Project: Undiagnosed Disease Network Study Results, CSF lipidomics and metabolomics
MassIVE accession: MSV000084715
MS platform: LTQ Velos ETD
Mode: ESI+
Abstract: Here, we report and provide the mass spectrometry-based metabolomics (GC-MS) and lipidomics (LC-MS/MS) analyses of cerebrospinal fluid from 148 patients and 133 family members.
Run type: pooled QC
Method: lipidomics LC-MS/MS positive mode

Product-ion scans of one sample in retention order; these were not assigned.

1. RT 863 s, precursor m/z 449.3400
431.480 999 / 291.160 525 / 141.126 365 / 290.276 303 / 219.208 288 / 289.107 272 / 308.266 261 / 320.280 254 / 309.212 237 / 389.365 209 / 440.518 190 / 390.432 167 / 393.276 166 / 85.073 160

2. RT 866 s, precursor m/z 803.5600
219.158 999 / 786.454 803 / 220.165 741 / 221.147 170 / 785.417 114 / 730.483 106 / 203.109 52 / 729.590 51 / 204.148 51 / 784.714 39 / 504.978 30 / 562.336 28 / 561.291 23

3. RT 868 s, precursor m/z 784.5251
784.518 999 / 728.513 245 / 724.541 200 / 565.435 196 / 437.367 192 / 767.412 124 / 566.409 119 / 436.358 113 / 668.378 86 / 727.183 81 / 617.850 76 / 769.725 69 / 346.084 68 / 219.278 63

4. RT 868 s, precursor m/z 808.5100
808.514 999 / 371.177 146 / 370.174 143 / 589.344 105 / 590.347 92 / 152.007 78 / 372.179 52 / 219.174 43 / 241.156 41 / 588.341 32 / 242.160 31 / 220.178 29 / 153.011 8 / 221.181 6

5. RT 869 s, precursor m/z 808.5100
589.336 999 / 590.301 695 / 370.141 443 / 371.126 403 / 588.354 314 / 372.108 134 / 241.136 76 / 242.147 57

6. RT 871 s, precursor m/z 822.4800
604.314 999 / 766.605 845 / 518.368 136 / 386.216 117 / 604.935 79 / 300.127 41 / 548.305 41 / 803.947 36 / 784.558 29 / 762.304 28 / 343.165 26 / 786.126 24 / 804.834 24 / 737.207 22

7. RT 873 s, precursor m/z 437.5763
101.031 999 / 420.493 591 / 110.132 295 / 138.171 216 / 106.124 202 / 122.114 176 / 104.092 87 / 403.460 77 / 419.338 61 / 102.071 38 / 190.236 37

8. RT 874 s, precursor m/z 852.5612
768.120 999 / 808.567 745 / 839.165 454 / 834.867 445 / 794.622 423 / 818.129 400 / 835.601 387 / 792.155 385 / 507.230 382 / 816.821 347 / 766.977 307 / 833.659 304 / 814.746 297 / 813.725 278

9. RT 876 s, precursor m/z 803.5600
219.144 999 / 220.086 815 / 786.474 625 / 785.748 283 / 221.154 174 / 730.411 135 / 729.362 56 / 784.411 50 / 204.081 44 / 203.173 43 / 504.971 31 / 618.391 23 / 674.440 23 / 562.145 21

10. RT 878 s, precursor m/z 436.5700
101.026 999 / 391.135 288 / 106.139 163 / 418.311 145 / 122.166 130 / 368.667 100 / 400.191 94 / 377.236 90 / 137.139 86 / 104.104 77 / 102.141 74 / 276.348 73 / 302.054 71 / 376.264 66

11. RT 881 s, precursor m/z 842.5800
824.683 999 / 806.930 870 / 784.415 743 / 782.347 629 / 709.908 551 / 757.172 508 / 724.785 483 / 738.520 396 / 698.563 299 / 763.515 285 / 624.216 275 / 797.696 257 / 493.208 228 / 758.643 218

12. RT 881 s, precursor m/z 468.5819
135.076 999 / 329.173 777 / 390.971 375 / 130.944 340 / 132.079 333 / 159.979 331 / 341.659 317 / 125.966 299 / 266.915 299 / 239.226 297

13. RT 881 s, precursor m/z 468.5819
132.033 999 / 451.366 364 / 135.075 355 / 329.265 244 / 85.051 216 / 302.344 135 / 116.103 127 / 450.673 103 / 101.135 66 / 408.353 57 / 409.112 50 / 336.382 43 / 87.105 42 / 383.888 42

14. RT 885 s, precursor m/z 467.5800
132.021 999 / 135.028 444 / 449.298 319 / 450.289 271 / 365.425 219 / 102.111 192 / 183.162 187 / 424.521 173 / 85.054 173 / 409.160 157 / 407.171 153 / 408.504 136 / 302.708 123 / 101.122 111

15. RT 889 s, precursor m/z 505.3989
497.072 999 / 488.366 864 / 487.355 583 / 445.064 360 / 420.915 300 / 447.008 194 / 448.027 189 / 419.799 164 / 445.995 155 / 469.348 125 / 463.418 119 / 407.272 112 / 385.192 110 / 427.081 92

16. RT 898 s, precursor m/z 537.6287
161.094 999 / 418.487 321 / 144.002 153 / 520.237 147 / 519.364 120 / 453.000 76 / 282.302 76 / 479.203 60 / 281.147 60 / 477.157 53 / 521.314 53 / 117.091 48 / 504.151 45 / 433.726 44

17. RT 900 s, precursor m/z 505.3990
488.316 999 / 487.379 977 / 496.885 635 / 497.520 446 / 420.981 320 / 420.104 256 / 389.315 225 / 445.259 199 / 407.358 181 / 422.899 174 / 469.466 169 / 489.155 152 / 462.264 150 / 305.183 146

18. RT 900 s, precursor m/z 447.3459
141.110 999 / 290.146 771 / 308.175 739 / 289.092 598 / 142.146 546 / 307.225 477 / 85.103 418 / 99.113 320 / 86.097 122 / 149.004 80 / 167.007 34 / 150.099 26 / 308.787 23 / 192.076 21

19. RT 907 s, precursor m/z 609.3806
363.172 999 / 135.080 256 / 307.110 227 / 419.234 196 / 568.314 70 / 355.073 64 / 515.042 61 / 482.550 60 / 521.999 58 / 545.070 58 / 311.092 55 / 120.903 54

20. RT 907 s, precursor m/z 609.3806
475.293 999 / 419.345 952 / 591.467 441 / 553.454 292 / 551.279 290 / 592.488 287 / 549.346 179 / 524.109 146 / 363.244 142 / 573.200 109 / 552.794 97 / 524.948 78 / 489.059 72 / 527.032 70

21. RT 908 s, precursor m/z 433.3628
289.083 999 / 275.065 985 / 141.061 635 / 127.099 629 / 85.104 430 / 148.994 312 / 132.024 217 / 293.182 199 / 99.070 152 / 307.154 147 / 135.100 78 / 416.278 68 / 92.033 35 / 415.453 34

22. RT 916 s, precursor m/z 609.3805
591.477 999 / 475.212 917 / 549.249 888 / 590.730 859 / 523.707 818 / 419.223 610 / 592.453 535 / 553.130 463 / 550.509 395 / 573.269 359 / 184.097 321 / 525.058 287 / 565.441 267 / 564.537 249

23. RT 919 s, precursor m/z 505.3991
488.350 999 / 505.404 674 / 445.394 589 / 487.529 554 / 496.880 444 / 447.230 381 / 421.114 241 / 385.174 193 / 188.093 164 / 372.136 147 / 470.224 130 / 469.336 109 / 431.106 107 / 423.361 86

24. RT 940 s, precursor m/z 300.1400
283.176 999 / 282.232 679 / 241.007 488 / 242.197 282 / 240.128 245 / 216.007 231 / 209.152 188 / 245.093 105 / 218.930 105 / 263.318 95 / 254.179 82 / 242.860 81 / 223.178 73 / 265.178 70

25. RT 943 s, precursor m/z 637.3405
431.143 999 / 375.082 415 / 367.185 110 / 581.204 86 / 353.138 82 / 385.176 43 / 311.124 42 / 337.168 40 / 417.116 37 / 297.074 35 / 281.069 33 / 431.791 27 / 319.017 22

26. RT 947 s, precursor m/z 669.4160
499.238 999 / 555.302 798 / 350.057 736 / 336.044 163 / 613.265 157 / 387.090 154 / 250.140 124 / 189.141 117 / 214.792 108 / 511.786 105 / 233.860 97 / 175.987 96 / 101.861 95 / 428.505 92

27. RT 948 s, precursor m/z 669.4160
611.289 999 / 613.259 396 / 350.077 213 / 651.499 154 / 584.177 132 / 606.366 82 / 587.413 70 / 609.206 69 / 649.918 66 / 611.986 65 / 649.041 57 / 336.062 56 / 631.238 55 / 610.023 47

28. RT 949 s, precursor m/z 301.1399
240.204 999 / 283.095 493 / 241.227 150 / 245.192 95 / 163.194 75 / 189.152 58 / 215.075 57 / 265.227 54 / 257.049 51 / 161.190 50

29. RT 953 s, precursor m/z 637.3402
431.164 999 / 375.080 424 / 581.241 214 / 367.176 121 / 353.151 78 / 311.140 51 / 385.172 47 / 417.116 42 / 337.227 41 / 431.895 35 / 297.150 34 / 281.199 29 / 319.019 28

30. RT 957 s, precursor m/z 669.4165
611.301 999 / 651.517 604 / 609.189 564 / 613.368 437 / 633.566 355 / 349.960 325 / 584.344 277 / 606.316 220 / 459.335 219 / 652.616 169 / 650.902 168 / 600.554 153 / 585.048 152 / 336.167 152

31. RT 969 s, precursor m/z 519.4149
502.476 999 / 501.390 962 / 460.993 418 / 459.195 333 / 185.182 309 / 403.207 247 / 433.927 244 / 385.021 243 / 510.812 218 / 476.139 204 / 483.223 166 / 379.433 159 / 460.214 153 / 435.161 148

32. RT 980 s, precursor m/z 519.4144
501.463 999 / 461.231 603 / 483.391 271 / 500.809 214 / 459.006 193 / 433.775 188 / 511.023 187 / 460.099 165 / 502.407 136 / 370.369 122 / 456.359 118 / 311.308 109 / 487.509 97 / 475.412 97

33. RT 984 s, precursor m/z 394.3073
121.002 999 / 239.225 345 / 257.234 175 / 89.029 42

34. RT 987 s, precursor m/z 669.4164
611.366 999 / 584.902 54 / 652.593 53 / 612.292 46 / 583.782 30 / 303.035 29 / 539.155 26 / 559.764 26 / 627.059 24 / 637.678 21

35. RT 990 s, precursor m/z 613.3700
501.246 999 / 500.243 458 / 557.309 255 / 445.184 98 / 444.180 75 / 556.305 56 / 499.239 54 / 613.371 23

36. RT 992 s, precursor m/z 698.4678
611.324 999 / 681.557 119 / 639.435 57 / 638.378 43 / 453.470 41 / 612.578 37 / 613.227 34 / 637.596 31 / 680.494 30 / 653.944 30 / 663.340 28 / 640.362 27 / 311.354 24 / 481.394 23

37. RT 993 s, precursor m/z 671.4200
612.418 999 / 611.628 205 / 613.475 204 / 653.577 193 / 652.738 99 / 586.021 95 / 610.642 91 / 634.408 61 / 457.416 59 / 633.100 50 / 635.482 48 / 614.577 47 / 482.403 46 / 523.434 43

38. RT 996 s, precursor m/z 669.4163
611.401 999 / 606.180 107 / 660.371 65 / 428.360 60 / 550.035 53 / 631.017 47 / 587.451 37 / 447.203 36 / 463.439 34 / 571.433 31 / 307.205 25 / 612.658 25 / 435.211 25 / 525.640 25

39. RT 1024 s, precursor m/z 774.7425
716.624 999 / 714.563 962 / 715.635 511 / 757.516 500 / 255.267 429 / 756.398 312 / 689.163 254 / 667.557 174 / 256.267 145 / 730.501 137 / 445.351 111 / 439.213 86 / 698.802 86 / 713.075 85

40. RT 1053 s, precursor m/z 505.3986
123.117 999

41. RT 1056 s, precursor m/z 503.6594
503.660 999 / 123.117 8 / 184.170 7

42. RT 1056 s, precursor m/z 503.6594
184.145 999 / 404.490 808 / 485.504 773 / 486.342 493 / 347.183 263 / 448.654 142 / 445.396 110 / 360.731 92 / 420.990 82 / 185.206 81

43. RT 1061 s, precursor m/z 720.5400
184.073 999 / 185.077 235 / 186.077 92 / 124.999 29

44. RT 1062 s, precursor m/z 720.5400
184.027 999 / 185.076 243 / 186.062 92 / 703.520 81 / 702.532 72 / 635.291 53 / 660.548 38 / 636.192 37 / 661.417 30 / 704.837 26 / 617.385 25 / 684.044 25 / 512.441 24 / 604.403 22

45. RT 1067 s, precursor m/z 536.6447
200.063 999 / 111.018 643 / 519.222 609 / 518.503 236 / 414.494 235 / 520.169 227 / 153.096 195 / 503.160 176 / 281.188 145 / 477.106 116 / 450.881 106 / 527.768 93 / 452.004 63 / 476.376 60

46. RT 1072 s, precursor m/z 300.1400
283.168 999 / 282.254 966 / 240.127 687 / 240.982 495 / 242.035 293 / 267.268 253 / 239.167 233 / 200.091 226 / 168.054 224 / 245.204 194 / 80.903 186 / 265.126 157 / 135.140 152 / 217.865 124

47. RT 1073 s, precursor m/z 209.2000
148.975 999 / 190.996 916 / 167.036 498 / 182.192 284 / 139.106 152 / 100.115 88 / 153.188 55 / 166.091 44

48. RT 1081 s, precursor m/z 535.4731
209.154 999 / 253.200 798 / 191.160 263 / 135.093 200 / 121.061 170 / 235.241 157 / 123.069 153 / 461.491 152 / 265.119 146 / 517.355 91 / 527.012 86 / 149.148 84 / 137.131 79 / 151.096 51

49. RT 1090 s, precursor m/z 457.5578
121.004 999 / 109.999 66 / 93.038 45 / 397.272 36 / 439.241 35 / 399.330 23 / 123.111 21 / 122.081 20

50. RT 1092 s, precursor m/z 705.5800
184.073 999 / 185.077 269 / 186.077 101

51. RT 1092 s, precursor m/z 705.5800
184.046 999 / 185.059 288 / 687.617 140 / 186.043 117 / 686.599 26

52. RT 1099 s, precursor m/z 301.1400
240.221 999 / 283.154 336 / 219.209 217 / 241.118 130 / 245.042 97 / 233.008 57 / 188.124 54 / 151.178 42 / 282.255 41 / 189.120 40 / 133.112 39 / 227.193 35 / 209.176 34

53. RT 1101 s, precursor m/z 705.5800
184.073 999 / 185.077 270 / 186.077 118 / 125.000 20

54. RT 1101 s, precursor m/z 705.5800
184.029 999 / 185.030 288 / 687.571 135 / 186.044 105 / 686.625 34

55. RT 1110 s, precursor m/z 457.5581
120.994 999 / 122.051 21

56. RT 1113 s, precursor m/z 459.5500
123.001 999 / 120.968 88 / 122.106 40 / 297.352 20

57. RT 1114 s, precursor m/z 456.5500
120.976 999

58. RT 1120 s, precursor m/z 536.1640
281.051 999 / 299.062 449 / 415.037 431 / 149.045 346 / 147.066 194 / 341.018 153 / 326.966 141 / 221.084 123 / 344.976 114 / 223.064 86 / 359.028 70 / 225.043 26 / 167.055 24 / 239.095 24

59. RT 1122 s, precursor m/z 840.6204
782.570 999 / 755.516 641 / 526.287 361 / 804.561 178 / 780.538 133 / 655.617 130 / 781.531 112 / 478.272 110 / 805.589 67 / 823.576 43 / 584.197 40 / 822.654 36 / 806.444 23 / 793.603 21

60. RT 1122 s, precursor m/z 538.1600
521.056 999 / 505.079 351 / 282.997 100 / 281.030 78 / 282.063 43 / 504.422 39 / 521.735 32

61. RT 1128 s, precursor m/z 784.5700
184.043 999 / 185.036 257 / 186.036 102

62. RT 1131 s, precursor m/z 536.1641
281.051 999 / 299.062 449 / 415.037 389 / 149.045 339 / 147.066 220 / 341.018 161 / 326.966 133 / 221.084 124 / 344.977 109 / 223.063 76 / 359.029 57 / 167.055 31 / 239.095 28 / 503.104 23

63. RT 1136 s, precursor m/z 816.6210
758.576 999 / 502.405 497 / 478.335 174 / 780.527 173 / 781.490 170 / 799.597 141 / 757.659 139 / 798.656 103 / 675.181 70 / 664.532 57 / 356.076 39 / 633.369 39 / 663.577 37 / 797.724 36

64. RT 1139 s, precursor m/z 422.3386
121.021 999 / 267.261 338 / 285.246 253 / 249.199 24 / 265.226 20

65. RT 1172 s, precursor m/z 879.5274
579.381 999 / 613.268 530 / 369.182 270 / 669.331 267 / 557.206 265 / 391.224 197 / 313.120 172 / 181.026 88 / 283.109 29 / 523.319 29

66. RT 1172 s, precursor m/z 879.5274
579.341 999 / 823.432 248 / 669.321 247 / 613.235 84

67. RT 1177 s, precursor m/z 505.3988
505.405 999 / 496.869 776 / 488.258 643 / 487.476 430 / 497.536 168 / 420.064 119 / 420.990 77 / 445.025 75 / 415.054 71 / 345.008 67 / 414.205 67 / 474.342 56 / 388.203 56 / 235.287 54

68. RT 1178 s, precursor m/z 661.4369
605.375 999 / 549.312 835 / 661.438 501 / 493.250 233

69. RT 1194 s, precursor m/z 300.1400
283.275 999 / 282.185 376 / 240.204 244 / 241.191 218 / 245.059 149 / 199.882 95 / 286.755 81 / 154.089 75 / 242.109 73 / 265.173 67 / 201.109 62 / 231.960 57 / 212.172 52 / 256.116 51

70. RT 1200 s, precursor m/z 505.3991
496.764 999 / 488.338 590 / 445.146 247 / 469.545 212 / 497.438 212 / 446.455 183 / 420.110 169 / 411.287 160 / 447.467 119 / 281.160 99 / 389.379 93 / 379.212 91 / 437.306 88 / 432.348 86

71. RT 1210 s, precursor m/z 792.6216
262.253 999 / 184.073 460 / 280.263 110 / 478.329 109 / 250.253 107 / 104.107 70 / 614.626 37 / 630.620 35 / 264.269 31 / 368.392 22

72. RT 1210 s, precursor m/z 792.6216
612.632 999 / 262.284 425 / 630.666 385 / 734.627 317 / 774.656 225 / 478.321 202 / 614.625 111 / 663.966 94 / 184.045 73 / 756.708 67 / 733.612 31 / 600.635 30 / 757.681 24

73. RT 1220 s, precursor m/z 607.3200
280.096 999 / 279.114 970 / 550.285 722 / 607.322 713 / 494.204 673 / 551.252 622 / 336.172 409 / 495.200 330 / 298.123 321 / 297.094 318 / 241.043 316 / 281.083 297 / 335.163 259 / 223.033 226

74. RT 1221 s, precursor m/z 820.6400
782.523 999 / 762.578 590 / 184.009 439 / 783.603 239 / 761.589 121 / 651.561 79 / 803.711 51 / 504.446 40 / 794.980 36 / 802.935 30 / 198.151 23 / 763.215 21 / 779.558 20

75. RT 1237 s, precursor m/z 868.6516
526.327 999 / 146.982 847 / 625.517 618 / 504.347 468 / 506.359 435 / 749.512 374 / 603.535 319 / 724.502 234 / 600.501 231 / 808.581 228 / 255.232 137 / 627.518 132 / 343.194 119 / 212.765 115

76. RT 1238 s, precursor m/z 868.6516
810.589 999 / 868.639 659 / 808.608 395 / 526.362 208 / 783.666 152 / 832.635 97 / 809.536 87 / 506.433 72 / 504.390 66 / 833.604 32 / 584.299 21

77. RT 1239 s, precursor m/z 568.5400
465.215 999 / 551.492 893 / 550.422 838 / 559.970 483 / 549.592 328 / 509.124 262 / 411.843 168 / 487.188 163 / 525.411 147 / 507.276 144 / 510.203 139 / 282.194 136 / 497.103 126 / 538.006 126

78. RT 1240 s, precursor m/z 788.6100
184.024 999 / 184.999 241 / 186.000 89

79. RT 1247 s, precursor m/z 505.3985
447.290 999 / 488.345 702 / 497.056 607 / 487.401 384 / 449.381 159 / 445.248 156 / 446.338 129 / 477.069 108 / 253.063 88 / 469.470 68 / 173.199 61 / 448.339 59 / 237.108 54 / 485.667 54

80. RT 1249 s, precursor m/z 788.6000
184.073 999 / 185.077 242 / 186.078 102 / 125.000 46

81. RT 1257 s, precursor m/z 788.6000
184.049 999 / 185.024 253 / 186.015 94

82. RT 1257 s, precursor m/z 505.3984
447.285 999 / 211.872 385 / 456.975 368 / 186.183 367 / 179.956 353 / 185.822 349 / 470.484 348 / 351.012 333

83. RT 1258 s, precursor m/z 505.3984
496.997 999 / 447.381 799 / 488.272 774 / 487.366 514 / 445.190 322 / 421.145 185 / 449.350 164 / 446.209 141 / 469.891 138 / 235.107 115 / 489.465 99 / 468.132 94 / 249.149 85 / 393.227 82

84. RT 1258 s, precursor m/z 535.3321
441.248 999 / 329.121 863 / 479.255 659 / 291.103 223 / 385.225 194 / 273.103 131 / 235.004 89 / 423.170 59 / 367.108 38

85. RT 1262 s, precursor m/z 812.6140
184.059 999 / 812.608 216 / 632.660 195 / 631.683 117 / 753.608 108 / 650.690 85 / 649.637 56 / 630.696 33 / 754.703 21 / 794.477 21

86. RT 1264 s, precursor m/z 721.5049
184.051 999 / 185.033 361 / 703.615 349 / 661.568 239 / 597.457 231 / 619.130 229 / 704.439 165 / 479.308 164 / 186.164 159 / 663.701 139 / 369.340 137 / 636.404 132 / 702.590 132 / 692.031 132

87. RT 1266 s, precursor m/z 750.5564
184.073 999 / 185.077 203 / 186.078 61 / 125.000 22

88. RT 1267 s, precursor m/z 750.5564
184.035 999 / 750.565 830 / 184.990 206 / 449.324 187 / 663.496 128 / 626.537 98 / 186.028 73 / 483.701 65 / 664.621 59 / 691.497 49 / 625.618 44 / 450.357 40 / 603.539 36 / 402.299 32

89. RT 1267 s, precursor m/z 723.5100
664.390 999 / 663.392 548 / 705.398 348 / 706.442 237 / 599.543 219 / 665.306 95 / 183.905 46 / 608.431 45 / 185.053 43 / 607.274 41 / 687.405 40 / 598.500 21 / 187.093 20

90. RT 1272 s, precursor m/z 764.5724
102.128 999 / 184.073 502 / 185.077 59 / 746.416 51 / 186.077 35 / 308.293 27 / 615.582 25

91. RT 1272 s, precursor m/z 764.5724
184.030 999 / 615.587 998 / 746.599 767 / 734.760 464 / 745.900 393 / 663.584 339 / 747.548 302 / 583.656 287 / 500.486 236 / 679.530 214 / 735.730 182 / 748.610 165 / 706.577 162 / 728.668 157
